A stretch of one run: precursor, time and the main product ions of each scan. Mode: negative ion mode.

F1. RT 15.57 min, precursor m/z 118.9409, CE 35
65.9974;1
79.9562;1
91.0290;1
92.0130;1
95.9511;31
118.9410;100

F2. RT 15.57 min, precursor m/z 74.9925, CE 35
59.9660;1
74.9926;100

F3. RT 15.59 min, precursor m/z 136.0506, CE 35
59.9886;7
61.9872;19
63.9613;12
64.0181;13
65.0133;14
65.9975;10
77.9004;8
78.9579;10
81.0446;10
90.9213;8
94.0399;14
95.0239;14
96.0317;28
106.0398;18
109.0395;29
118.0401;26
136.0507;100

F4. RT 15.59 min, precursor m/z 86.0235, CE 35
55.0321;8
61.0511;8
65.9957;9
73.9460;8
86.0236;100

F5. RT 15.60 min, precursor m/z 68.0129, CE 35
50.0024;40
65.9974;4
68.0130;100

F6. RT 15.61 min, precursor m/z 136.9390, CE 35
78.9578;1
93.0334;1
109.0397;1
136.9391;100

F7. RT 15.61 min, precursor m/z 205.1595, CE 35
56.9947;1
74.9927;2
90.9702;1
138.9133;1
148.9609;1
163.0618;1
164.9391;1
189.1280;1
205.1594;100

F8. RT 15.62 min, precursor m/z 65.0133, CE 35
64.0055;2
64.9690;1
65.0133;100

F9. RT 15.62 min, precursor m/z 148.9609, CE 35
74.9926;58
75.9935;2
90.9701;1
106.0399;3
148.9610;100

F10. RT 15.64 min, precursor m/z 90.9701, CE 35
50.0024;4
57.0331;1
74.9896;10
81.9897;1
90.9702;100

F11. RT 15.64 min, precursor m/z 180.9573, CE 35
74.9926;100
140.9647;40
158.9754;16
180.9573;4

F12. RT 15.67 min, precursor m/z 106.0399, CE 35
64.0181;11
65.0133;14
79.0290;1
102.9220;1
106.0399;100

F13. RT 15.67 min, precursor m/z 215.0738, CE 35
65.9570;10
66.9649;20
74.9927;3
90.9701;1
92.0494;3
93.0527;4
132.9835;2
136.9393;1
138.0385;2
139.0421;2
142.9964;3
144.0000;4
144.0080;4
147.0999;8
148.9610;37
149.1156;14
149.9618;1
158.0074;2
159.0107;3
171.0193;1
174.9404;10
188.9539;4
192.9511;6
215.0737;100

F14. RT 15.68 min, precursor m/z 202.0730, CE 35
61.9873;100
65.9840;27
78.0135;35
82.0399;53
106.0400;75
121.0510;32
132.0556;55
133.0396;36
133.0507;45
134.0354;45
136.0505;34
148.9609;38
159.0666;37
160.0506;46
162.0541;54
165.9418;26
175.0620;89
190.7820;28
202.0731;91

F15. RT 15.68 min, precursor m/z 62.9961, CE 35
62.9962;100

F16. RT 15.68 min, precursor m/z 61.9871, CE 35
60.9920;1
61.9872;100
61.9952;29

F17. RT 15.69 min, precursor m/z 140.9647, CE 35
63.9613;7
74.9926;100
99.0550;2
140.9645;2

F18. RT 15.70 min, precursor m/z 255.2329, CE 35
74.9926;2
76.9900;1
82.0395;1
90.9698;1
136.9394;1
148.9610;3
172.9762;1
174.9408;1
188.9536;1
192.9514;1
214.9334;2
215.9357;3
217.7770;1
228.0881;1
241.9120;1
242.8979;1
255.2331;100

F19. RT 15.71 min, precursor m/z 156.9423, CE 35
65.0133;2
74.9926;5
90.9702;100
92.0494;2
93.0527;12
115.0290;2
130.0401;5
156.9439;4

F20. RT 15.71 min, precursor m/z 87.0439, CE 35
50.9841;4
65.1093;4
66.4558;4
80.1352;4
82.4235;5
87.0439;100

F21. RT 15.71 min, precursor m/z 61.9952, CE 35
60.9919;1
61.9872;100
61.9952;30

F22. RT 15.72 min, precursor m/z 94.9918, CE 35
76.9688;100
94.9918;54

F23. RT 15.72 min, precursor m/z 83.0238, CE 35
56.0005;1
65.0133;1
83.0239;100

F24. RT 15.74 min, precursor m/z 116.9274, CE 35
57.0333;1
73.0284;9
76.9901;1
90.0086;6
90.9702;1
99.0077;1
99.9247;21
116.9275;100

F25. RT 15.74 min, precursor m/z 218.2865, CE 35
57.0424;39
60.0041;44
61.9873;65
74.9925;100
96.9589;72
96.9831;40
98.9548;50
117.9816;42
131.0995;53
132.0561;49
132.9833;55
137.9399;61
138.9366;85

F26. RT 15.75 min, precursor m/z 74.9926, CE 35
59.9661;1
74.9926;100

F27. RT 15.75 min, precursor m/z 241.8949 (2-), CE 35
61.9871;16
74.0626;9
74.9926;81
75.9935;12
82.0926;9
112.1077;9
121.0201;10
149.5841;8
184.8421;9
195.9193;16
202.2915;9
215.9156;11
217.8893;36
217.9025;21
221.9124;10
223.3490;9
228.9051;45
229.4339;11
237.9104;24
241.8954;100
250.8999;23
302.0256;16
330.8581;11
356.8371;22
373.7032;10
377.2058;10
382.4566;12
431.8311;32

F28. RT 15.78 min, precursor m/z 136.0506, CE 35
58.9370;14
61.9871;29
63.9613;21
65.0133;32
66.0549;12
67.0290;28
68.0128;19
78.9579;25
94.0399;15
95.0238;21
96.0318;40
106.0400;45
109.0396;29
118.0401;32
136.0508;100

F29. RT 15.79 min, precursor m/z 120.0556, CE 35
58.0183;1
61.9872;4
65.0133;3
66.0182;2
66.0766;2
68.9306;1
77.9579;2
79.0290;3
82.0351;2
93.0083;3
94.9919;17
102.9224;2
120.0557;100

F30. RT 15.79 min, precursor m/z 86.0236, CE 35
50.0212;8
50.8973;9
61.0404;8
68.0554;8
74.9687;8
86.0235;100

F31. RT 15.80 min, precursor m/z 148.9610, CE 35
74.9926;62
75.9933;2
106.0399;3
148.9610;100

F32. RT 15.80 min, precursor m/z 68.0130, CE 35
50.0024;36
65.9973;3
68.0130;100

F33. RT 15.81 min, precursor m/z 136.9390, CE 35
67.0290;1
78.9578;2
93.0334;1
136.9392;100

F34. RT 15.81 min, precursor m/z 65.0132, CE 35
64.0055;2
64.9691;1
65.0133;100

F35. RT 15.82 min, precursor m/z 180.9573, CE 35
74.9926;100
140.9647;49
158.9754;14
180.9576;4

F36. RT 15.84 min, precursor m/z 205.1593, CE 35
56.9946;1
74.9926;2
90.9703;1
138.9135;1
148.9610;1
164.9387;1
189.1279;1
190.9181;1
205.1594;100

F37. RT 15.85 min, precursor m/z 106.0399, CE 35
64.0181;11
65.0133;14
79.0290;1
106.0399;100

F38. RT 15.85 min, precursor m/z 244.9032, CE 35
74.9926;100
75.9935;10
78.9546;6
82.1056;7
90.0207;7
95.9981;7
118.9637;7
138.9367;7
178.9294;31
188.9388;15
198.1371;8
211.9167;36
224.9069;14
231.9138;18
244.9023;48

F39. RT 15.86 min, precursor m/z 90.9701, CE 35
50.0024;2
56.9608;1
72.0762;1
74.9896;10
90.9702;100

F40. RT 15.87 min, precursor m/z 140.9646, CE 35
63.9612;6
74.9926;100

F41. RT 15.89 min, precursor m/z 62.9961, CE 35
60.9919;1
62.9962;100

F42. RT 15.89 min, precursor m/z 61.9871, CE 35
60.9920;1
61.9872;100
61.9952;30

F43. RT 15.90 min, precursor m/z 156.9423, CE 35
65.0133;2
74.9926;5
90.9702;100
92.0494;2
93.0528;11
115.0291;2
130.0401;8
156.9437;4

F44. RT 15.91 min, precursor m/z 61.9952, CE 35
60.9920;1
61.9872;100
61.9952;31

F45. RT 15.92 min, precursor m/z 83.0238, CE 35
65.0133;2
65.9974;1
83.0239;100

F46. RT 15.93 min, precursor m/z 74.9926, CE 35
59.9660;1
74.9926;100

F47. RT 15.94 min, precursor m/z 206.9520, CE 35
66.0932;1
74.9926;3
126.9040;1
132.9834;7
140.9648;1
148.9611;1
150.9582;1
196.0338;1
206.9520;100

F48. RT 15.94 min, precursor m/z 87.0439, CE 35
52.9713;4
69.0697;5
84.8957;5
87.0440;100

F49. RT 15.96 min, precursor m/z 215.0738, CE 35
65.9571;11
66.9649;20
74.9927;3
90.9701;1
92.0494;2
93.0528;3
132.9834;2
138.0387;3
139.0421;2
142.9964;4
144.0000;5
144.0081;5
147.1000;9
148.9611;45
149.1157;12
149.9618;1
158.0078;1
159.0108;3
172.0034;1
174.9405;10
188.9540;5
192.9512;8
215.0739;100

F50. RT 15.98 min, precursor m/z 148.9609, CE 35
74.9926;61
75.9934;1
90.9701;1
106.0397;2
148.9610;100

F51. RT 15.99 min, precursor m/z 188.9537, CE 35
56.9946;3
74.9926;15
90.9702;6
106.0400;3
132.9835;4
147.0669;3
148.0508;2
148.9610;100
162.0665;2
174.9405;9
188.9539;13

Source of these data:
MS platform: Q Exactive
Study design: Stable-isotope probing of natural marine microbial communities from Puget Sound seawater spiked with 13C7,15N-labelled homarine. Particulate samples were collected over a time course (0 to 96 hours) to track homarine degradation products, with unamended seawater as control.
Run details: method: HILIC negative mode DDA; dose: 90 nM; latitude and longitude as deposited: 48.15 N, 123.01 W; setting: Puget Sound seawater, 8 m depth, summer; treatment: 13C7,15N-labelled homarine; time: 6 hours; material: marine particulate matter on filter
Study: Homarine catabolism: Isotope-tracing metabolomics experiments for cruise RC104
